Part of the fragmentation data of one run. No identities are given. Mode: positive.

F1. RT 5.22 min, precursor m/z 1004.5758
137.060|6; 161.020|6; 236.962|7; 251.195|5; 269.144|6; 286.987|7; 288.929|6; 304.927|6; 305.807|7; 324.890|6; 327.345|7; 343.975|6; 361.232|6; 366.894|8; 420.287|7; 422.951|6; 428.223|7; 434.127|6; 460.805|6; 463.878|8; 465.027|6; 480.921|5; 490.108|6; 490.187|100; 491.192|20; 491.352|6; 492.193|14; 506.054|5; 537.390|41; 538.393|14; 538.461|5; 538.868|8; 539.385|11; 619.117|7; 751.411|5; 801.917|7

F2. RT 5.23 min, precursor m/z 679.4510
152.076|14; 331.202|17; 360.877|10; 366.967|11; 368.814|5; 392.009|11; 395.885|8; 436.072|11; 456.071|9; 459.853|10; 465.775|11; 479.564|10; 490.170|14; 491.184|7; 504.086|11; 536.989|11; 592.310|9; 595.696|9; 634.043|10; 638.390|7; 661.762|10; 662.238|8; 664.802|12; 677.413|9; 679.460|100

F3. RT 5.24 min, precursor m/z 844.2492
133.983|39; 135.003|49; 243.943|34; 382.154|29; 385.230|54; 399.859|51; 470.309|30; 470.943|37; 474.886|33; 481.388|46; 490.187|100; 491.184|30; 492.195|40; 495.982|19; 521.041|43; 525.813|27; 527.750|47; 537.386|38; 545.137|21; 559.718|31; 565.113|27; 578.816|51; 592.509|21; 613.268|18; 614.974|17; 665.685|31; 672.785|25; 684.903|19; 687.129|25; 715.856|31; 721.892|33; 735.900|35; 781.644|26; 789.940|33; 817.155|33; 841.566|34

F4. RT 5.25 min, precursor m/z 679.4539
193.051|20; 206.081|19; 210.967|23; 256.076|17; 256.165|17; 292.114|26; 299.094|100; 300.101|62; 301.102|17; 303.208|15; 331.223|18; 337.111|24; 337.238|17; 338.236|20; 338.280|17; 339.262|24; 341.099|29; 343.926|23; 361.182|18; 363.092|13; 369.904|19; 377.951|21; 437.177|18; 453.197|14; 463.239|14; 474.196|18; 485.084|17; 487.806|22; 532.845|15; 603.375|17; 612.350|19; 619.126|13; 632.869|17; 640.382|15; 641.324|15; 657.212|21

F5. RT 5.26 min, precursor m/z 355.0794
104.086|4; 161.053|40; 162.009|34; 170.035|37; 185.052|35; 193.120|31; 195.033|38; 197.048|44; 197.926|33; 208.046|9; 212.044|23; 214.949|48; 219.080|29; 239.933|39; 240.054|31; 241.054|55; 255.063|39; 257.080|25; 257.115|12; 268.024|28; 268.044|51; 276.177|28; 283.069|30; 284.061|66; 298.049|32; 299.091|18; 313.069|100; 314.012|8; 314.082|30; 315.078|28

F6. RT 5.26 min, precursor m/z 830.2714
238.914|9; 264.003|10; 299.085|9; 304.857|9; 355.092|12; 355.704|13; 362.113|10; 363.094|11; 364.819|10; 373.942|8; 397.216|11; 401.846|10; 409.181|8; 414.840|7; 432.881|13; 436.034|8; 442.081|8; 453.189|12; 454.792|11; 458.956|9; 466.504|13; 488.206|9; 489.993|8; 490.059|9; 490.186|100; 491.192|45; 492.198|15; 492.203|9; 493.006|10; 493.227|10; 603.356|12; 636.896|13; 641.092|11; 645.954|13; 827.953|9; 828.589|9

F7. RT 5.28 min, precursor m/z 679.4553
239.069|2; 244.104|2; 245.022|2; 250.873|2; 271.104|2; 284.069|5; 299.093|100; 299.219|3; 300.096|14; 300.162|2; 301.098|5; 339.060|3; 341.102|34; 342.105|7; 460.757|2; 483.183|2; 673.277|3; 676.841|2; 677.002|3; 679.460|75

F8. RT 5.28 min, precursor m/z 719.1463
147.994|5; 177.934|41; 226.947|35; 264.925|36; 305.155|27; 331.157|44; 333.022|44; 340.068|24; 346.196|26; 361.678|42; 362.704|41; 363.073|31; 377.173|37; 379.060|100; 380.065|39; 381.048|34; 381.076|40; 381.177|33; 385.797|5; 396.074|28; 416.061|24; 418.036|42; 433.005|20; 517.239|20; 523.245|38; 531.963|25; 557.218|19; 564.974|14; 586.212|15

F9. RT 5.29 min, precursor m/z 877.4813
165.931|7; 250.262|6; 258.912|5; 299.098|6; 300.094|5; 314.767|4; 321.080|6; 322.068|6; 341.112|9; 363.098|5; 364.089|6; 365.088|4; 371.939|8; 403.096|7; 418.045|6; 419.103|5; 449.691|9; 453.887|7; 461.022|5; 461.180|5; 502.825|5; 517.312|6; 528.745|7; 531.472|5; 533.474|6; 535.269|9; 536.651|5; 536.960|6; 537.395|100; 538.394|26; 538.589|7; 539.398|8; 540.398|11; 548.915|7; 566.128|5; 745.170|5

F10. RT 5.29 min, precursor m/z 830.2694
174.852|19; 242.923|18; 283.079|19; 296.872|17; 298.080|15; 300.090|40; 326.052|20; 327.398|15; 340.957|23; 355.122|22; 363.072|24; 363.082|22; 363.092|18; 364.074|19; 365.145|25; 375.054|20; 379.050|16; 382.822|22; 410.308|22; 423.216|17; 443.051|18; 448.063|18; 457.137|17; 467.076|14; 470.963|30; 487.221|18; 489.217|20; 490.178|100; 490.239|28; 490.988|21; 491.182|27; 492.025|18; 492.185|17; 509.110|17; 721.756|14; 726.608|19

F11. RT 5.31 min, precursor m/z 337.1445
119.060|9; 123.085|9; 163.042|10; 168.059|9; 171.083|10; 175.202|10; 183.090|15; 210.080|10; 211.078|19; 213.055|17; 227.073|19; 228.083|16; 239.072|22; 240.970|10; 243.102|21; 246.948|11; 256.071|54; 272.041|10; 272.094|15; 283.063|13; 283.759|10; 284.067|31; 284.071|40; 289.045|20; 290.055|18; 299.091|100; 304.072|31; 305.070|11; 306.049|13; 310.151|10; 316.031|10; 318.050|20; 320.039|19; 332.065|26; 333.074|37; 334.077|18

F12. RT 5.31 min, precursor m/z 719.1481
107.966|36; 128.954|36; 177.091|35; 177.175|15; 264.942|41; 287.085|4; 299.091|19; 330.966|20; 354.680|43; 362.117|34; 363.084|100; 363.114|29; 365.895|28; 377.282|32; 378.025|21; 379.061|54; 379.190|33; 379.663|18; 380.067|81; 381.057|40; 381.232|38; 381.823|18; 384.202|23; 389.875|15; 401.041|34; 448.123|30; 452.033|46; 472.490|8; 545.369|20; 585.004|45; 593.283|27; 595.120|4; 679.491|27; 689.211|22

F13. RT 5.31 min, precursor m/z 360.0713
119.952|30; 121.099|35; 123.043|34; 127.006|36; 145.073|24; 155.011|53; 160.024|66; 170.012|28; 185.096|26; 188.024|32; 189.089|54; 196.035|42; 200.080|31; 201.094|43; 204.075|39; 209.055|53; 220.937|40; 225.986|48; 256.108|35; 278.999|41; 283.064|74; 284.065|34; 285.061|36; 289.125|36; 299.093|100; 302.896|35; 318.060|51; 319.058|37; 321.073|39; 327.056|51; 338.994|40; 340.027|42; 342.057|30; 358.043|27

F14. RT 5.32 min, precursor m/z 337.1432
165.073|23; 166.036|32; 171.041|21; 172.086|21; 174.134|33; 196.052|22; 213.048|19; 227.061|24; 227.079|21; 228.082|18; 229.090|22; 233.759|26; 241.054|32; 243.091|23; 243.109|56; 255.066|25; 256.076|43; 284.070|23; 286.704|21; 289.051|19; 299.091|100; 300.087|18; 302.056|23; 302.949|33; 304.062|19; 306.047|21; 307.036|30; 310.074|26; 318.056|19; 331.053|25; 332.048|23; 333.066|37; 334.048|28; 334.077|27; 335.176|23

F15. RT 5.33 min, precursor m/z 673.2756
107.964|18; 172.105|21; 174.132|100; 175.139|26; 181.105|20; 186.953|18; 190.917|18; 222.959|27; 263.968|20; 273.139|21; 277.094|19; 331.223|19; 332.253|18; 333.117|30; 333.168|17; 382.064|19; 405.169|18; 424.114|28; 425.127|21; 437.202|29; 438.200|28; 440.112|24; 454.130|17; 455.146|63; 456.147|42; 473.152|22; 474.168|21; 500.201|17; 518.291|21; 543.200|17; 545.192|27; 547.211|18; 612.301|17; 616.366|18; 629.550|22; 651.998|30

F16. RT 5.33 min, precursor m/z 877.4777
132.992|26; 149.016|23; 229.961|20; 284.283|19; 299.095|18; 321.084|18; 332.979|20; 341.090|17; 341.851|20; 359.837|18; 363.082|21; 363.133|18; 365.154|22; 369.866|23; 371.161|16; 376.830|17; 412.295|20; 417.826|20; 426.006|15; 426.113|22; 431.669|16; 438.211|17; 452.876|18; 479.778|22; 489.711|18; 490.165|16; 510.972|25; 512.742|21; 537.293|20; 537.397|100; 537.482|23; 538.405|40; 539.398|48; 566.130|17; 703.016|16; 874.508|17

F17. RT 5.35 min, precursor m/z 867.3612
160.859|3; 224.964|3; 243.747|2; 248.769|2; 251.214|3; 274.786|2; 283.250|2; 293.146|3; 315.732|3; 318.880|3; 339.405|3; 360.907|3; 386.923|3; 409.677|2; 427.379|3; 437.187|4; 438.211|2; 438.865|3; 451.251|3; 452.363|2; 453.067|5; 453.168|100; 453.318|3; 453.346|3; 454.171|27; 454.474|2; 455.080|3; 455.167|14; 455.225|2; 456.180|5; 457.174|2; 472.798|2; 521.129|3; 533.986|2

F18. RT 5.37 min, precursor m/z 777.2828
161.106|9; 173.036|10; 201.227|11; 210.008|6; 226.887|6; 261.124|7; 271.855|11; 288.919|7; 303.126|6; 309.133|9; 330.894|7; 334.106|6; 352.330|8; 352.865|7; 384.929|10; 429.996|8; 431.498|6; 436.176|9; 437.195|100; 438.132|5; 438.204|33; 438.298|5; 439.203|6; 440.225|8; 462.079|7; 469.946|10; 474.960|9; 479.015|6; 482.170|9; 484.796|9; 508.910|9; 537.400|6; 543.080|5; 550.886|6; 679.507|10; 734.162|9

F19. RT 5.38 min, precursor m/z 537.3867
113.875|72; 122.102|68; 128.956|47; 199.048|51; 220.934|72; 233.047|65; 259.034|43; 276.042|62; 286.138|39; 290.970|44; 291.058|46; 304.083|36; 326.996|47; 339.024|43; 354.017|44; 363.134|49; 369.206|81; 395.057|19; 420.087|51; 421.238|46; 428.371|69; 437.178|51; 437.270|54; 438.194|49; 454.920|61; 482.716|36; 534.327|36; 534.363|36; 537.394|100

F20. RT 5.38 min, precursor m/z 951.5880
205.048|13; 225.869|12; 253.795|16; 260.953|7; 303.126|10; 321.723|16; 326.143|12; 344.370|8; 363.335|8; 412.995|15; 414.464|11; 431.194|12; 437.012|10; 437.116|10; 437.193|100; 438.197|81; 438.315|10; 439.200|29; 440.204|8; 537.280|10; 537.363|13; 537.396|11; 539.390|8; 549.892|10; 556.849|11; 570.776|11; 610.270|9; 618.063|8; 667.159|9; 675.855|8; 710.435|8; 768.044|7; 800.813|7; 831.653|11; 849.500|8; 923.074|8

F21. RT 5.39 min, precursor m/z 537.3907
107.073|41; 156.905|27; 174.074|45; 195.028|24; 247.928|31; 266.334|41; 271.146|50; 276.051|35; 279.202|36; 295.153|34; 304.833|25; 310.109|31; 329.064|43; 334.262|5; 341.013|33; 350.073|30; 379.229|32; 386.105|43; 392.928|18; 401.208|27; 402.224|38; 437.193|41; 464.800|30; 528.495|23; 529.923|28; 535.308|55; 537.389|100

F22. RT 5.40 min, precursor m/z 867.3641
107.964|37; 303.119|15; 353.212|29; 354.230|34; 371.671|24; 397.696|13; 408.316|28; 413.953|25; 414.849|33; 438.831|20; 439.207|35; 445.112|13; 448.798|33; 449.924|22; 453.170|100; 454.166|26; 454.236|31; 454.372|19; 455.149|29; 490.183|16; 502.161|22; 515.016|39; 529.745|40; 532.805|41; 539.385|31; 564.620|36; 566.149|42; 580.166|22; 617.686|22; 626.268|31; 640.826|25; 675.694|19; 682.966|31; 710.816|20; 796.318|27; 823.065|32

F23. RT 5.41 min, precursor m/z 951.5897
242.964|11; 260.160|31; 286.717|9; 335.129|20; 369.154|23; 375.950|19; 380.820|19; 392.009|23; 417.049|24; 437.190|100; 438.194|48; 439.191|23; 439.741|10; 443.274|14; 451.221|22; 493.184|22; 505.803|22; 527.845|27; 529.493|28; 537.395|19; 538.400|25; 540.125|15; 565.722|20; 568.263|31; 618.740|18; 619.017|13; 646.213|20; 649.729|19; 682.925|11; 695.800|19; 771.599|11; 785.304|28; 788.135|14; 788.726|14; 834.737|13; 916.994|12

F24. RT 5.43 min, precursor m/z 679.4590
119.838|3; 158.966|13; 161.098|23; 225.083|23; 247.194|3; 264.207|23; 290.203|15; 293.153|19; 306.043|19; 308.943|30; 339.108|24; 351.855|17; 357.026|27; 382.788|7; 384.878|23; 390.273|14; 417.069|20; 437.207|22; 438.195|36; 453.172|10; 485.106|22; 491.723|21; 523.355|19; 537.376|14; 560.989|27; 576.935|14; 578.332|12; 581.793|20; 590.814|8; 672.939|10; 677.458|52; 677.798|30; 679.452|100

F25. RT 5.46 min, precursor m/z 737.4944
107.969|9; 135.010|8; 221.079|9; 257.946|6; 290.823|5; 291.204|8; 293.143|7; 310.846|5; 314.192|6; 337.892|7; 373.942|4; 409.926|11; 411.019|9; 415.871|8; 419.357|11; 424.762|6; 426.803|7; 435.099|8; 446.070|9; 492.702|5; 511.130|6; 520.800|8; 532.185|6; 536.933|6; 537.427|6; 561.154|4; 597.704|7; 599.968|4; 609.154|6; 650.698|7; 672.578|12; 723.148|8; 730.752|7; 733.876|5; 735.489|9; 737.501|100

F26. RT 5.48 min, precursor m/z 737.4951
107.968|3; 133.983|3; 227.121|3; 238.985|3; 246.105|4; 254.179|4; 273.162|3; 286.940|3; 307.068|3; 413.962|3; 415.831|3; 424.832|3; 436.974|3; 437.194|3; 439.215|4; 483.788|3; 493.865|3; 522.245|3; 539.381|4; 543.150|4; 545.397|3; 585.452|4; 604.692|3; 630.574|3; 637.741|3; 656.188|3; 680.571|3; 682.811|3; 689.630|4; 697.187|3; 709.629|3; 712.155|3; 725.435|3; 726.685|3; 734.949|3; 737.504|100

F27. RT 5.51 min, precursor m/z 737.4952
100.080|3; 159.049|4; 174.129|4; 191.068|3; 220.940|3; 224.898|3; 226.953|3; 295.803|3; 298.088|3; 310.089|4; 315.159|3; 318.841|3; 389.259|3; 416.464|3; 416.817|3; 438.223|3; 452.169|3; 491.501|3; 492.821|3; 494.909|3; 514.984|4; 524.262|3; 588.944|3; 598.254|3; 604.677|3; 605.431|4; 613.105|3; 621.556|3; 653.478|4; 676.594|3; 688.402|3; 692.288|3; 695.502|3; 704.411|4; 725.711|3; 737.503|100

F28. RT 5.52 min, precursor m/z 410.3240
176.073|39; 201.939|45; 212.908|28; 227.049|12; 236.163|27; 245.097|36; 275.077|25; 302.097|45; 303.094|36; 318.088|38; 321.220|27; 371.184|32; 372.124|40; 380.171|31; 405.405|34; 408.304|32; 410.327|100

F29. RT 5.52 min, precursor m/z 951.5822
146.026|7; 165.074|9; 179.910|7; 209.075|8; 223.956|10; 227.139|7; 242.924|8; 245.144|7; 250.943|9; 303.108|9; 358.302|8; 437.095|11; 437.193|100; 438.199|20; 439.207|7; 440.204|7; 453.978|7; 475.224|7; 481.012|8; 499.880|8; 517.064|7; 537.390|20; 538.375|9; 538.412|15; 538.439|8; 539.367|7; 552.396|9; 556.722|8; 565.102|7; 579.256|9; 599.773|8; 713.073|8; 718.814|9; 729.709|7; 750.025|7; 830.482|9

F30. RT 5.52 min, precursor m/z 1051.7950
114.100|25; 168.082|38; 210.034|27; 217.105|21; 224.105|26; 328.895|17; 329.238|26; 370.207|16; 437.203|30; 439.211|27; 444.033|16; 455.221|23; 494.821|23; 529.708|29; 530.327|16; 536.399|17; 537.396|100; 538.389|33; 539.413|27; 541.921|23; 573.947|20; 603.753|25; 617.696|19; 641.819|24; 669.660|23; 688.282|22; 692.696|21; 700.902|19; 712.117|20; 715.898|17; 748.952|16; 759.260|16; 827.617|18; 864.970|19; 882.159|28; 903.801|19

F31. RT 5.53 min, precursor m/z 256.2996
99.976|18; 105.117|22; 119.081|34; 145.025|28; 168.929|29; 169.107|14; 171.883|22; 173.043|32; 193.054|34; 205.037|25; 229.051|26; 238.256|3; 239.154|22; 256.303|100

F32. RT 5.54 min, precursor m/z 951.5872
133.979|6; 150.019|5; 155.867|7; 213.932|5; 283.039|6; 284.209|7; 303.130|6; 304.110|5; 329.007|5; 337.095|5; 343.126|7; 346.082|5; 354.241|5; 361.871|7; 368.245|6; 375.792|5; 428.965|4; 433.722|5; 437.194|100; 437.357|5; 438.196|25; 439.144|5; 439.209|7; 441.320|5; 448.486|6; 453.715|5; 470.865|5; 482.165|5; 521.318|5; 537.389|20; 538.398|7; 597.417|5; 686.706|6; 735.046|4; 778.031|5; 795.622|4

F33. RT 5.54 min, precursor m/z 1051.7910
148.975|13; 174.899|13; 189.928|10; 226.950|16; 299.877|11; 342.934|18; 365.941|11; 371.168|17; 373.915|13; 392.309|15; 437.203|13; 438.196|13; 456.891|15; 470.058|7; 533.797|7; 537.394|100; 538.396|45; 539.403|31; 540.379|11; 541.467|10; 544.147|8; 602.071|12; 662.750|13; 692.837|14; 751.280|9; 771.019|13; 774.632|13; 779.281|15; 797.740|19; 801.421|8; 818.919|15; 851.740|9; 853.867|11; 855.339|21; 942.738|12; 943.215|10

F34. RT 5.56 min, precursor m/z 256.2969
116.937|34; 134.989|27; 137.009|32; 145.106|35; 158.014|20; 195.996|21; 234.935|29; 256.298|100

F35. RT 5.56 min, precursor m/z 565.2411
105.033|34; 123.892|26; 128.112|35; 158.978|27; 172.113|26; 188.106|35; 189.100|29; 226.950|34; 270.249|36; 274.117|26; 275.087|28; 287.085|28; 289.102|30; 301.094|35; 302.110|64; 303.093|26; 303.119|25; 303.150|30; 317.098|26; 318.106|30; 333.127|100; 334.119|25; 342.032|27; 351.134|86; 352.132|40; 357.150|31; 360.143|47; 361.125|31; 363.911|30; 379.122|30; 381.127|36; 385.909|26; 438.202|29; 463.505|34; 555.103|35; 563.381|96

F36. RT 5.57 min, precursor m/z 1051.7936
129.989|18; 337.092|10; 381.170|8; 437.198|10; 439.223|14; 444.033|9; 455.756|10; 464.894|14; 466.831|15; 477.870|19; 500.855|9; 500.971|18; 501.893|14; 514.194|15; 518.853|12; 537.214|15; 537.395|100; 538.395|62; 539.395|26; 563.159|12; 566.120|13; 591.114|11; 613.153|15; 625.108|11; 698.296|26; 726.052|11; 752.786|10; 761.152|11; 807.635|10; 814.698|14; 816.182|17; 843.355|14; 861.672|9; 881.514|19; 900.566|13; 1026.739|12

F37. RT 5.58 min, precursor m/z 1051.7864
121.000|15; 129.051|15; 135.001|11; 156.987|14; 205.773|10; 326.110|16; 335.231|17; 417.431|12; 437.192|18; 496.850|12; 509.875|8; 537.396|95; 537.611|13; 538.398|100; 539.397|26; 540.485|8; 541.402|14; 548.744|8; 552.129|16; 601.988|18; 607.960|13; 628.287|12; 646.152|9; 765.221|17; 769.947|8; 785.884|12; 800.800|9; 816.045|13; 823.727|12; 836.964|12; 839.389|16; 840.832|15; 846.723|11; 850.892|9; 1013.986|14; 1044.339|10

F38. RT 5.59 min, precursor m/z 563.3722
105.036|50; 118.154|64; 173.106|78; 190.175|94; 208.077|34; 208.885|70; 233.914|28; 250.177|77; 285.176|64; 298.978|62; 301.368|72; 304.260|31; 333.118|83; 337.111|72; 337.143|62; 351.136|48; 352.651|25; 359.248|55; 359.698|31; 363.008|33; 371.180|73; 379.131|100; 393.318|66; 436.965|41; 446.730|50; 483.228|8; 516.200|48; 541.893|58; 556.153|20; 561.362|50

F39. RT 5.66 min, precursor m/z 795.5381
135.004|24; 186.792|35; 301.182|25; 317.131|17; 318.138|21; 357.091|15; 381.275|22; 388.275|20; 389.213|23; 390.860|20; 392.305|22; 399.091|23; 404.228|25; 474.817|19; 514.913|25; 537.391|22; 538.376|18; 546.839|19; 569.811|22; 573.938|13; 584.581|15; 586.729|15; 590.070|14; 592.151|15; 610.791|23; 621.581|14; 649.172|10; 690.341|17; 730.349|16; 732.960|17; 750.048|10; 754.348|23; 759.403|19; 763.302|10; 768.463|12; 795.543|100

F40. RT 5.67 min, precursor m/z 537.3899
114.978|21; 128.049|17; 133.981|14; 140.066|17; 143.088|12; 194.070|17; 257.943|23; 261.136|25; 262.031|12; 280.960|17; 281.104|13; 294.033|29; 303.101|18; 308.923|16; 321.869|15; 332.961|17; 335.836|24; 336.161|20; 343.130|24; 349.839|11; 361.383|16; 373.365|20; 380.401|15; 389.307|22; 389.916|13; 391.155|18; 393.161|15; 433.975|20; 434.938|14; 449.912|13; 471.090|15; 506.824|20; 507.254|13; 534.382|15; 535.196|11; 537.392|100

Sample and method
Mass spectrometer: maXis
Method: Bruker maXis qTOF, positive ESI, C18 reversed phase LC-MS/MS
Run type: standard
Material: natural product library compound MLS000697739
Data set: NIH Natural Products Library
